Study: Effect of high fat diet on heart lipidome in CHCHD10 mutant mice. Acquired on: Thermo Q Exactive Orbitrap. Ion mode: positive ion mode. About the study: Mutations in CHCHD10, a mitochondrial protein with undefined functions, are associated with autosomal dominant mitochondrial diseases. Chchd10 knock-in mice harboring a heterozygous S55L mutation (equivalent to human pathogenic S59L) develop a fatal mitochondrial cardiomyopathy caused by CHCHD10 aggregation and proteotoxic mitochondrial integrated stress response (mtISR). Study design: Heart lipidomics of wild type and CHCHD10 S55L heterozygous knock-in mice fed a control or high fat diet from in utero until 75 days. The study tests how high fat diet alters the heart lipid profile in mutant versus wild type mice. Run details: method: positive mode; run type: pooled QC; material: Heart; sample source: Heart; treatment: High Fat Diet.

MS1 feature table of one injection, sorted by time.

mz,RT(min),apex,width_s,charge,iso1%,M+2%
338.3410,20.54,5.0e5,19,-,-,-
719.5427,20.54,4.4e5,13,-,-,-
822.5997,20.56,3.9e6,10,1,56,-
826.6616,20.56,3.4e6,17,-,-,-
678.6016,20.56,2.0e6,9,1,47,-
698.5927,20.56,5.0e5,14,-,-,-
972.7339,20.58,2.1e6,10,1,54,-
664.5881,20.58,1.8e6,9,1,61,-
808.6575,20.58,1.1e6,10,-,-,-
652.6687,20.58,9.5e5,6,-,-,-
962.7850,20.58,8.3e5,8,-,-,-
809.6188,20.58,5.1e5,14,-,-,-
598.5760,20.58,4.6e5,8,-,-,-
693.6198,20.58,4.2e5,5,-,-,-
1180.0901,20.60,3.3e6,7,1,104,30
994.7135,20.60,1.2e6,8,1,54,-
792.5888,20.60,7.7e5,8,-,-,-
753.6387,20.60,5.8e5,9,-,-,-
709.4976,20.60,5.4e5,6,-,-,-
636.5991,20.62,2.8e6,10,1,33,-
744.6243,20.62,2.7e6,12,1,53,-
600.5699,20.62,1.9e6,10,1,34,-
679.6707,20.62,1.8e6,8,1,59,-
618.5807,20.62,1.7e6,10,1,53,-
1159.1109,20.62,1.1e6,5,-,-,-
717.5413,20.62,6.5e5,14,-,-,-
775.5437,20.62,4.4e5,19,-,-,-
798.5992,20.64,4.8e6,10,1,47,-
624.2351,20.64,3.6e6,9,1,61,39
630.5212,20.64,3.6e6,8,1,39,19
693.6851,20.64,3.1e6,8,1,35,-
827.6680,20.64,1.8e6,13,-,-,-
1184.1232,20.64,1.5e6,5,-,-,-
556.5440,20.64,1.2e6,8,1,55,-
714.5867,20.64,9.2e5,20,1,50,-
665.6541,20.64,9.0e5,4,-,-,-
650.6174,20.64,6.9e5,6,-,-,-
832.6188,20.64,5.2e5,6,-,-,-
946.7674,20.64,4.0e5,6,-,-,-
824.6128,20.66,2.6e6,10,-,-,-
667.5251,20.66,2.3e6,5,1,36,-
665.5108,20.66,2.0e6,6,1,56,-
828.5867,20.66,2.0e6,17,-,-,-
691.5253,20.66,1.9e6,8,1,39,-
968.6987,20.66,1.8e6,8,1,50,-
683.5001,20.66,6.1e5,5,-,-,-
728.6006,20.66,5.6e5,5,-,-,-
669.5414,20.66,5.5e5,9,-,-,-
800.6506,20.68,5.8e6,9,1,62,13
946.7175,20.68,5.6e6,8,1,60,16
892.6772,20.68,5.2e6,10,1,64,26
644.5960,20.68,2.6e6,12,1,45,-
828.6887,20.68,2.2e6,13,1,48,-
626.5862,20.68,2.0e6,10,-,-,-
646.5480,20.68,7.2e5,6,-,-,-
774.6575,20.70,1.9e6,15,-,-,-
768.5875,20.70,7.6e5,14,1,34,-
851.6368,20.73,6.4e6,10,1,59,26
854.6029,20.73,1.1e6,10,1,67,-
746.6039,20.75,3.1e6,10,1,42,-
775.6686,20.75,2.9e6,10,1,47,-
829.5889,20.75,9.6e5,14,-,-,-
726.5399,20.75,7.4e5,8,-,-,-
738.6007,20.75,6.8e5,8,-,-,-
872.6346,20.75,6.4e5,14,-,-,-
645.5427,20.77,1.6e6,14,-,-,-
866.6606,20.79,8.1e6,10,1,61,-
663.5741,20.79,6.9e6,18,-,-,-
1191.7785,20.79,3.2e6,27,1,67,25
589.5591,20.79,1.2e6,11,-,-,-
819.6928,20.81,5.1e6,9,1,49,-
642.5446,20.81,4.3e6,9,1,52,-
385.2728,20.81,2.6e6,11,-,-,-
802.6761,20.81,1.9e6,11,-,-,-
803.6767,20.81,1.7e6,8,-,-,-
569.5390,20.81,1.3e6,8,-,-,-
625.5172,20.81,7.5e5,13,-,-,-
346.3325,20.83,7.2e6,9,1,21,-
299.2574,20.83,5.8e6,9,1,22,-
604.5766,20.83,3.8e6,9,-,-,-
668.5615,20.83,1.7e6,9,1,66,-
770.6498,20.83,1.5e6,5,-,-,-
752.5924,20.83,6.6e5,16,-,-,-
552.6070,20.85,6.9e6,12,1,44,-
846.6199,20.85,2.6e6,13,1,67,30
588.5571,20.85,2.3e6,9,-,-,-
706.5734,20.85,2.0e6,8,1,40,-
868.6762,20.88,7.5e6,13,1,61,18
732.5847,20.88,6.8e6,20,1,43,11
839.6963,20.88,3.4e6,12,1,65,27
626.5119,20.88,2.1e6,15,-,-,-
372.3184,20.88,1.9e6,138,-,-,-
598.5401,20.88,1.1e6,5,-,-,-
386.2764,20.88,7.7e5,9,-,-,-
918.7571,20.88,7.4e5,11,-,-,-
845.7190,20.88,7.3e5,9,-,-,-
784.6136,20.90,1.5e6,15,-,-,-
896.6348,20.90,7.4e5,4,-,-,-
1165.7634,20.90,7.3e5,13,-,-,-
877.6391,20.90,7.2e5,9,-,-,-
